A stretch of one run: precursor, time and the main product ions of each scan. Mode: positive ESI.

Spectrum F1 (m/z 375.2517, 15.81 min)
217.215[4]
232.105[2]
253.166[2]
256.270[3]
259.120[34]
274.147[76]
275.237[3]
291.222[100]
292.179[6]
293.218[3]
301.290[3]
302.223[2]
315.318[6]
317.277[16]
318.199[19]
319.229[3]
330.337[4]
331.304[8]
357.326[14]
358.353[7]

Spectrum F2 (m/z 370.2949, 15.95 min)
227.122[100]
241.135[2]
307.150[4]
309.307[2]
310.311[4]
312.248[2]
314.138[8]
315.113[3]
325.283[2]
328.304[4]
334.313[3]
335.307[6]
352.335[69]
353.275[99]

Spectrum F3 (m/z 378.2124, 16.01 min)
109.101[80]
171.054[68]
204.940[66]
211.072[52]
223.268[78]
227.202[72]
228.968[67]
304.228[88]
350.345[100]
358.289[59]
360.294[74]

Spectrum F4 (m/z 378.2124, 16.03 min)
99.039[29]
109.027[8]
113.138[8]
115.060[15]
123.119[14]
124.140[6]
133.137[5]
137.077[6]
139.173[13]
141.187[12]
143.147[9]
151.190[6]
173.047[5]
193.205[5]
195.150[9]
196.186[5]
231.295[5]
248.072[7]
250.284[6]
252.233[5]
262.217[5]
266.291[5]
276.275[4]
293.365[6]
308.249[7]
315.257[6]
318.291[16]
320.360[8]
322.243[6]
331.401[10]
342.002[12]
343.148[5]
349.667[7]
350.367[7]
360.269[100]
361.346[68]

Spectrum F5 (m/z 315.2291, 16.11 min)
117.158[100]
121.127[7]
133.149[10]
149.095[12]
165.132[12]
169.142[3]
175.181[5]
177.220[8]
183.230[6]
187.191[8]
189.092[6]
193.207[11]
195.239[6]
203.136[6]
209.177[20]
213.203[6]
215.231[6]
217.200[6]
219.120[8]
225.227[3]
227.130[4]
229.172[4]
231.182[11]
241.132[13]
243.138[6]
245.246[11]
253.182[3]
257.167[12]
259.248[24]
263.815[7]
273.316[11]
279.148[6]
287.276[11]
296.356[3]
297.229[79]
298.303[28]

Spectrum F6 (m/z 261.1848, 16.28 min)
101.096[2]
107.038[2]
109.135[3]
121.108[9]
135.105[16]
137.136[5]
139.130[9]
149.158[36]
159.126[4]
161.149[3]
163.166[14]
165.106[4]
173.104[3]
175.051[6]
177.194[68]
183.206[3]
184.157[2]
185.126[3]
187.142[10]
189.179[11]
191.075[51]
201.147[10]
203.186[13]
205.172[21]
206.150[2]
217.271[13]
219.269[6]
233.230[11]
243.195[100]
244.145[8]

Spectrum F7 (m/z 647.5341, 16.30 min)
140.184[4]
396.251[4]
460.516[5]
488.386[2]
508.419[67]
517.393[3]
526.584[9]
534.376[4]
535.444[100]
536.579[3]
547.250[15]
547.890[10]
548.667[2]
600.534[30]
629.547[14]
630.514[5]
638.534[2]
647.533[20]

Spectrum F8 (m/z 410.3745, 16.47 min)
250.118[4]
288.283[3]
350.362[38]
352.379[25]
354.231[3]
364.387[5]
365.343[4]
368.380[3]
369.154[3]
374.335[5]
375.341[6]
392.354[63]
393.322[100]
402.295[5]

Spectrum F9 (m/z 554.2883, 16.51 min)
227.214[25]
354.397[3]
413.343[100]
508.518[2]
509.507[8]
511.293[2]
536.444[4]
537.455[21]

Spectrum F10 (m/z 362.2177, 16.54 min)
99.103[21]
109.078[8]
111.146[14]
113.011[11]
123.165[18]
139.087[6]
140.182[6]
157.118[21]
163.162[7]
164.177[9]
178.162[7]
210.226[7]
211.061[9]
215.119[6]
218.154[6]
233.258[7]
236.272[8]
250.251[15]
259.131[7]
261.211[5]
271.216[10]
285.167[7]
292.297[10]
298.228[5]
302.251[8]
304.215[11]
306.276[7]
315.085[9]
316.292[26]
317.185[11]
319.045[5]
320.272[7]
326.300[23]
327.223[9]
344.306[79]
345.208[100]

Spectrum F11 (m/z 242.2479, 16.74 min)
85.113[7]
123.167[7]
129.005[2]
136.180[2]
140.135[4]
143.054[4]
144.132[13]
156.169[5]
165.144[4]
166.184[4]
169.210[4]
172.174[11]
189.184[16]
189.997[3]
198.136[7]
200.127[6]
207.209[53]
214.061[3]
224.256[100]
225.169[83]

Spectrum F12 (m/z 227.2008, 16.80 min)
109.045[9]
121.086[10]
123.119[5]
125.160[5]
129.031[2]
133.111[13]
135.125[2]
139.186[10]
149.153[4]
153.165[7]
155.185[3]
165.095[52]
167.161[8]
168.118[2]
169.075[52]
171.118[5]
181.197[10]
183.030[4]
199.176[6]
209.199[100]
210.245[16]
211.145[2]

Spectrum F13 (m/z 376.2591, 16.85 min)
113.109[7]
123.132[9]
125.022[13]
136.117[10]
137.129[4]
153.156[5]
155.175[5]
157.191[17]
177.191[5]
179.217[4]
203.185[4]
213.090[10]
250.223[4]
253.198[6]
271.341[4]
273.257[5]
279.313[6]
292.344[24]
293.229[74]
294.139[6]
302.277[23]
303.345[4]
313.161[9]
315.328[6]
316.320[20]
320.190[16]
331.321[12]
332.292[7]
338.326[7]
340.319[6]
341.354[22]
344.370[6]
358.311[100]
359.302[85]

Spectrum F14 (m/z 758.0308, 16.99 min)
184.099[11]
227.226[7]
255.288[11]
281.256[33]
282.274[14]
283.246[6]
299.140[8]
339.937[10]
387.391[5]
415.251[6]
419.284[5]
429.229[8]
502.309[6]
518.516[10]
587.609[5]
621.469[6]
627.521[8]
631.533[5]
641.434[5]
646.643[5]
655.711[7]
671.430[5]
683.282[6]
684.465[6]
696.116[7]
697.644[6]
698.495[8]
699.766[6]
713.556[13]
714.739[7]
722.725[10]
723.527[5]
725.255[5]
739.756[19]
740.722[100]
741.670[30]

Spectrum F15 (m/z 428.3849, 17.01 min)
182.166[2]
183.172[2]
269.153[3]
271.237[3]
285.117[6]
299.208[12]
309.298[3]
323.263[4]
325.322[2]
329.350[2]
340.945[19]
343.247[5]
347.328[2]
351.319[3]
354.302[3]
365.312[15]
368.380[4]
370.375[5]
371.239[3]
373.188[4]
382.727[5]
383.381[11]
392.427[7]
393.320[12]
400.471[2]
410.290[19]
411.230[100]

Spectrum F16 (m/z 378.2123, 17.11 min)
135.084[58]
234.115[50]
235.787[47]
284.849[57]
289.869[41]
297.250[44]
350.336[61]
358.924[47]
360.298[100]

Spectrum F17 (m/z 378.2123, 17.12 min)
111.119[9]
113.044[6]
115.122[10]
119.162[3]
125.114[4]
137.160[4]
141.067[3]
152.168[4]
155.175[6]
157.131[14]
169.128[4]
193.213[4]
195.059[7]
196.217[4]
220.216[7]
227.256[5]
248.183[8]
249.289[3]
290.328[4]
297.304[4]
305.303[10]
315.261[5]
318.376[8]
321.371[3]
322.254[5]
332.360[6]
333.252[7]
334.322[4]
336.418[3]
342.355[12]
343.289[5]
350.349[12]
359.046[3]
360.334[100]
361.271[35]
363.334[6]

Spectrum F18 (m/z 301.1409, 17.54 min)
107.139[3]
123.131[5]
133.105[3]
135.118[7]
137.143[11]
140.163[14]
147.127[5]
149.071[28]
161.165[3]
163.182[3]
169.145[3]
173.207[4]
175.065[8]
177.212[4]
179.221[8]
189.137[20]
191.166[4]
201.255[5]
203.177[5]
213.235[4]
215.212[6]
217.148[100]
227.242[9]
231.211[10]
240.250[12]
241.230[4]
243.243[7]
245.059[29]
255.206[8]
259.308[10]
263.847[5]
265.216[4]
266.208[4]
273.209[5]
283.242[76]
284.206[8]

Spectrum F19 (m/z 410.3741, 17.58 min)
221.177[2]
232.146[3]
238.238[2]
249.087[2]
250.272[14]
284.284[2]
287.171[3]
288.157[4]
293.249[2]
307.375[2]
312.379[3]
326.379[2]
334.361[3]
336.370[3]
337.313[2]
350.320[52]
351.238[3]
352.329[49]
354.239[4]
363.437[3]
364.298[15]
365.409[4]
366.261[3]
369.279[12]
374.406[10]
375.300[4]
382.386[3]
392.324[100]
393.374[38]

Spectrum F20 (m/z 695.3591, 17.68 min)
171.066[16]
227.220[11]
281.239[14]
309.301[23]
345.245[9]
496.546[15]
510.318[10]
511.451[18]
526.385[12]
563.569[10]
565.464[10]
583.327[9]
589.263[9]
590.847[12]
593.414[9]
596.154[24]
619.383[14]
633.971[24]
635.194[22]
636.577[14]
637.448[33]
639.373[17]
642.302[9]
648.600[10]
649.394[11]
659.233[8]
660.538[21]
665.156[10]
669.594[12]
673.088[11]
676.697[22]
677.562[86]
678.540[55]
679.316[11]
686.443[100]
687.068[45]

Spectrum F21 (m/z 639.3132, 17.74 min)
181.026[3]
255.232[2]
313.120[2]
337.024[3]
338.027[3]
339.029[2]
369.183[19]
377.091[3]
393.087[4]
394.090[8]
395.092[6]
433.155[5]
471.125[2]
526.184[14]
527.187[31]
582.246[21]
583.250[100]
611.327[17]
639.315[22]

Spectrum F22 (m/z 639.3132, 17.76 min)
369.163[3]
527.216[3]
581.519[2]
582.368[22]
583.286[100]
611.359[25]
621.404[2]
622.465[4]

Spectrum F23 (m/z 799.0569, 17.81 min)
221.163[10]
255.304[91]
256.189[11]
281.252[11]
283.033[13]
295.353[10]
371.259[19]
385.120[16]
389.359[10]
449.461[12]
460.348[25]
465.384[11]
486.322[20]
527.703[10]
582.614[10]
592.563[16]
614.750[12]
629.541[16]
659.401[47]
687.785[19]
688.552[10]
693.965[10]
699.372[21]
700.872[11]
711.369[17]
722.463[11]
739.645[52]
740.703[13]
741.375[12]
753.655[66]
764.657[12]
768.771[10]
769.781[16]
780.712[23]
781.624[100]
782.578[38]

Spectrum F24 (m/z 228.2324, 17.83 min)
133.122[3]
151.184[5]
155.057[2]
165.179[3]
166.161[8]
169.113[4]
170.143[4]
192.211[9]
193.125[84]
210.179[29]
211.104[100]

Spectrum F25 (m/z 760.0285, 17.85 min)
184.049[14]
199.140[4]
227.255[18]
255.285[5]
281.254[5]
309.264[23]
340.001[8]
342.097[4]
475.382[4]
499.559[3]
503.448[4]
547.475[16]
553.293[4]
567.041[6]
574.536[4]
575.573[14]
593.501[5]
647.615[12]
648.505[3]
655.110[5]
661.663[3]
665.823[4]
675.489[8]
697.041[4]
699.244[5]
707.602[5]
708.859[3]
721.698[5]
724.683[5]
725.583[3]
730.046[46]
730.648[17]
741.675[8]
743.361[100]
751.468[5]
752.128[11]

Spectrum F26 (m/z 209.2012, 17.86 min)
100.127[3]
113.090[3]
121.098[7]
149.145[62]
153.119[4]
167.095[40]
191.085[100]

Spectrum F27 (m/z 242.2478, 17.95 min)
60.031[2]
95.110[4]
123.113[3]
125.014[3]
130.102[2]
143.131[5]
151.168[3]
154.204[3]
165.207[9]
183.225[4]
184.213[7]
186.224[3]
198.010[2]
200.807[16]
207.233[78]
208.172[3]
210.229[4]
224.205[100]
225.253[96]
238.049[2]

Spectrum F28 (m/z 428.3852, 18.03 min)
117.090[45]
149.059[43]
160.001[32]
165.092[100]
207.028[38]
211.806[35]
221.891[38]
246.773[46]
263.199[37]
277.214[44]
322.277[50]

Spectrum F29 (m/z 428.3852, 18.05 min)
165.154[5]
253.203[3]
254.250[3]
266.103[2]
267.244[2]
269.211[3]
270.263[4]
271.285[3]
285.281[5]
299.214[13]
309.346[2]
311.150[2]
316.358[3]
317.217[3]
318.937[3]
323.314[2]
328.326[2]
337.321[3]
340.913[9]
351.305[6]
354.252[3]
365.240[18]
368.359[3]
372.086[3]
373.294[3]
382.319[7]
383.346[14]
392.267[9]
393.305[7]
410.472[32]
411.334[100]

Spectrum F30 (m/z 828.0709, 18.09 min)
199.166[28]
215.241[10]
227.206[11]
269.251[15]
291.132[6]
307.340[8]
331.348[8]
340.144[25]
353.239[10]
401.324[6]
437.358[8]
453.991[48]
554.482[6]
617.509[15]
635.446[65]
640.518[8]
643.815[17]
651.547[8]
653.626[6]
672.611[7]
686.262[15]
705.719[8]
716.884[18]
727.919[7]
741.529[17]
756.609[7]
758.272[7]
759.572[54]
769.875[8]
781.976[10]
792.804[12]
798.007[17]
809.672[22]
810.841[70]
811.675[100]
819.171[29]

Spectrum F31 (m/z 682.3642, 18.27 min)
255.216[17]
637.266[100]
664.607[7]
665.454[79]
673.677[5]

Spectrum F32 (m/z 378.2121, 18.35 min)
97.957[50]
103.007[48]
104.011[56]
128.839[48]
266.178[55]
330.305[56]
360.323[100]

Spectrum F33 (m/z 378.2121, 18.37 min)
93.104[4]
97.123[4]
99.136[12]
109.136[5]
111.131[8]
123.164[6]
137.157[6]
142.113[3]
157.149[4]
176.186[3]
184.222[3]
195.173[6]
196.176[12]
206.774[3]
221.260[3]
231.231[7]
248.232[10]
266.294[7]
280.256[4]
292.318[3]
294.303[6]
303.292[4]
305.292[7]
318.389[8]
321.348[4]
322.205[6]
331.213[8]
332.407[6]
333.405[9]
334.384[7]
343.284[5]
350.435[7]
359.686[10]
360.357[53]
361.264[100]
363.275[4]

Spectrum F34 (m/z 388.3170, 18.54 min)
149.131[3]
152.935[2]
165.179[4]
179.224[2]
180.960[2]
185.141[3]
187.187[3]
219.170[2]
229.182[2]
260.317[3]
269.249[11]
282.349[3]
296.904[2]
315.273[5]
325.334[7]
328.322[5]
330.313[8]
332.226[10]
334.411[2]
335.333[2]
342.198[3]
343.251[11]
352.337[13]
353.211[21]
370.328[48]
371.209[100]
371.839[3]

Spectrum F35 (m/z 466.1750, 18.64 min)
133.086[10]
151.150[5]
158.984[6]
183.063[6]
195.140[6]
222.791[5]
227.201[23]
242.924[5]
255.232[100]
292.179[5]
353.268[9]
377.320[5]
406.366[5]
448.388[10]

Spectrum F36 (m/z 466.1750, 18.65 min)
195.169[3]
249.262[2]
255.276[11]
283.247[4]
334.390[2]
347.317[3]
353.309[3]
363.287[3]
384.474[2]
391.405[2]
393.330[2]
402.470[2]
403.406[5]
405.405[2]
408.449[6]
413.475[2]
420.494[5]
421.470[7]
430.508[5]
431.308[12]
447.455[17]
448.401[43]
449.378[100]
457.897[5]

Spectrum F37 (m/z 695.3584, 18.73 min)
171.137[6]
184.069[5]
227.275[18]
281.313[5]
283.328[8]
309.343[28]
312.374[5]
355.194[6]
383.472[7]
389.284[5]
437.311[5]
455.403[5]
567.312[5]
571.655[6]
583.583[10]
604.120[6]
618.668[6]
619.451[8]
635.552[11]
636.620[7]
637.520[14]
638.527[5]
639.499[14]
642.844[18]
647.375[7]
659.544[15]
660.492[5]
665.025[18]
665.627[9]
673.073[5]
675.513[10]
676.904[5]
677.748[77]
678.553[47]
686.467[100]
687.091[51]

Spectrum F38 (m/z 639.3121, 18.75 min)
181.026[2]
337.024[3]
338.027[3]
339.029[2]
369.183[12]
393.087[5]
394.090[8]
395.092[7]
433.155[3]
470.121[2]
471.124[3]
526.184[13]
527.187[31]
582.246[20]
583.250[100]
611.327[10]
639.315[19]

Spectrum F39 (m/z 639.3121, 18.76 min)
527.258[4]
582.469[25]
583.336[100]
611.429[18]
622.512[3]

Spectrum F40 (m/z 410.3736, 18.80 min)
122.933[5]
130.038[42]
155.134[3]
191.083[4]
213.198[3]
254.287[3]
268.156[5]
278.293[3]
280.204[5]
287.273[7]
288.100[8]
292.145[3]
304.816[4]
322.264[7]
324.319[3]
333.757[3]
335.398[4]
336.348[3]
347.221[4]
349.397[3]
350.390[9]
351.385[7]
352.364[78]
354.297[7]
363.374[5]
364.302[6]
365.401[6]
369.238[14]
374.211[22]
375.056[7]
376.324[3]
378.362[3]
382.349[7]
391.311[3]
392.377[100]
393.358[51]

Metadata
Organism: Homo sapiens
Acquired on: LTQ Orbitrap Velos
Preparation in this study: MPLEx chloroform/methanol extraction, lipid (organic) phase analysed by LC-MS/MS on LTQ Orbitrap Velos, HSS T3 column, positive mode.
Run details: material: primary human microvascular endothelial cells; treatment: mock infection; extract: MPLEx chloroform phase (lipids); method: lipidomics, positive mode, HSS T3 column, LTQ Orbitrap Velos; time: 0 h
Project: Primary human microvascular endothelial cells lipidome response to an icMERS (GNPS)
